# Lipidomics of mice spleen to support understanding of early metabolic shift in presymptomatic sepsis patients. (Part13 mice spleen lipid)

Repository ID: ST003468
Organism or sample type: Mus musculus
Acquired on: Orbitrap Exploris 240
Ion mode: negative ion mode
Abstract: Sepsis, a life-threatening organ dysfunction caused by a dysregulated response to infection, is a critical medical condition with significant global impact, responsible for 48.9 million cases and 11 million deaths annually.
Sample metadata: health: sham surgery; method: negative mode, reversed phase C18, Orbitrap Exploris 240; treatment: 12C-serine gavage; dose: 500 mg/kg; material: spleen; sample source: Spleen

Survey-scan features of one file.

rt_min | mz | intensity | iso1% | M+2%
5.90 | 741.154 | 3.2e5 | 58 | -
5.91 | 859.534 | 5.1e5 | - | -
5.94 | 939.161 | 1.9e6 | 73 | 74
5.95 | 758.497 | 5.0e5 | 54 | -
5.95 | 907.975 | 3.7e5 | - | -
5.95 | 835.108 | 2.2e5 | - | -
5.96 | 815.140 | 6.8e5 | 76 | -
5.96 | 917.019 | 2.5e5 | - | -
5.96 | 873.099 | 2.4e5 | - | -
5.97 | 1487.286 | 2.1e6 | - | -
5.97 | 671.099 | 9.0e5 | 56 | 54
5.97 | 891.010 | 7.0e5 | 79 | 90
5.97 | 876.040 | 4.2e5 | 63 | -
5.97 | 903.980 | 4.1e5 | 68 | -
5.97 | 928.016 | 3.7e5 | 60 | 93
5.97 | 654.089 | 3.5e5 | 57 | -
5.97 | 909.090 | 3.2e5 | 69 | 59
5.97 | 904.116 | 3.0e5 | - | -
5.98 | 831.112 | 7.9e5 | 73 | 71
5.98 | 802.122 | 7.8e5 | - | -
5.98 | 905.977 | 5.1e5 | 69 | -
5.98 | 905.112 | 4.8e5 | 62 | 42
5.98 | 835.032 | 4.6e5 | 50 | -
5.98 | 893.087 | 4.1e5 | - | -
5.98 | 894.085 | 4.0e5 | 65 | -
5.98 | 903.114 | 3.0e5 | - | -
5.98 | 902.115 | 2.8e5 | - | -
5.98 | 653.088 | 2.8e5 | - | -
5.98 | 826.062 | 2.8e5 | 81 | 57
5.98 | 914.011 | 2.8e5 | - | -
5.98 | 901.037 | 2.6e5 | 64 | 76
5.99 | 800.544 | 1.2e6 | 49 | 16
5.99 | 866.008 | 4.3e5 | 84 | -
5.99 | 833.035 | 4.1e5 | 84 | -
5.99 | 916.011 | 2.7e5 | - | -
6.02 | 957.117 | 3.5e5 | - | -
6.02 | 1090.015 | 2.5e5 | 88 | 69
6.02 | 1088.016 | 2.5e5 | - | -
6.02 | 824.069 | 2.1e5 | - | -
6.04 | 1069.095 | 3.4e5 | 97 | 75
6.04 | 1079.984 | 2.4e5 | 76 | 55
6.05 | 846.011 | 1.1e6 | 48 | 49
6.05 | 844.014 | 6.5e5 | - | -
6.05 | 845.015 | 6.0e5 | - | -
6.06 | 864.070 | 1.7e6 | 64 | 86
6.06 | 817.151 | 7.3e5 | 74 | 67
6.06 | 874.099 | 4.8e5 | 65 | 48
6.06 | 880.119 | 3.4e5 | - | -
6.06 | 879.124 | 3.3e5 | - | -
6.07 | 339.199 | 2.3e5 | - | -
6.08 | 747.168 | 2.3e6 | 68 | 33
6.08 | 969.103 | 1.8e6 | - | -
6.08 | 786.507 | 7.7e5 | 58 | -
6.08 | 828.562 | 3.8e5 | - | -
6.08 | 768.187 | 2.7e5 | - | -
6.09 | 713.145 | 5.9e5 | 54 | -
6.09 | 568.089 | 2.8e5 | - | -
6.10 | 684.172 | 1.9e6 | 70 | 34
6.10 | 773.206 | 1.1e6 | 65 | 55
6.10 | 639.126 | 1.0e6 | - | -
6.10 | 730.246 | 8.1e5 | - | -
6.10 | 971.101 | 7.4e5 | 59 | -
6.10 | 641.126 | 4.4e5 | - | -
6.11 | 978.131 | 1.2e6 | 52 | -
6.11 | 288.936 | 4.6e5 | - | -
6.12 | 683.172 | 1.9e6 | - | -
6.12 | 898.203 | 9.5e5 | - | -
6.12 | 946.203 | 8.6e5 | - | -
6.15 | 911.193 | 1.1e6 | 85 | 86
6.15 | 317.072 | 7.7e5 | - | -
6.15 | 997.162 | 6.1e5 | 79 | -
6.15 | 581.140 | 5.3e5 | - | -
6.15 | 461.116 | 4.7e5 | - | -
6.15 | 219.551 | 3.8e5 | - | -
6.15 | 227.493 | 3.3e5 | - | -
6.16 | 203.074 | 1.4e6 | - | -
6.16 | 931.133 | 1.2e6 | 63 | -
6.16 | 994.047 | 9.8e5 | 82 | 60
6.16 | 243.053 | 8.7e5 | - | -
6.16 | 974.099 | 8.1e5 | - | -
6.16 | 736.493 | 7.0e5 | - | -
6.16 | 1017.084 | 5.5e5 | - | -
6.16 | 219.807 | 5.4e5 | - | -
6.17 | 298.046 | 2.3e6 | - | -
6.17 | 951.177 | 2.3e6 | - | -
6.17 | 299.044 | 1.5e6 | - | -
6.17 | 902.217 | 1.5e6 | - | -
6.17 | 945.202 | 1.2e6 | - | -
6.17 | 979.091 | 1.0e6 | - | -
6.17 | 655.158 | 1.0e6 | - | -
6.17 | 975.100 | 8.8e5 | - | -
6.17 | 201.071 | 7.6e5 | - | -
6.17 | 1018.085 | 7.2e5 | - | -
6.17 | 219.307 | 6.9e5 | - | -
6.17 | 219.557 | 6.2e5 | - | -
6.17 | 921.103 | 4.9e5 | - | -
6.17 | 582.139 | 4.0e5 | - | -
6.18 | 953.121 | 2.1e6 | 91 | 80
6.18 | 656.160 | 8.3e5 | 46 | -
6.18 | 857.202 | 5.4e5 | 87 | 64
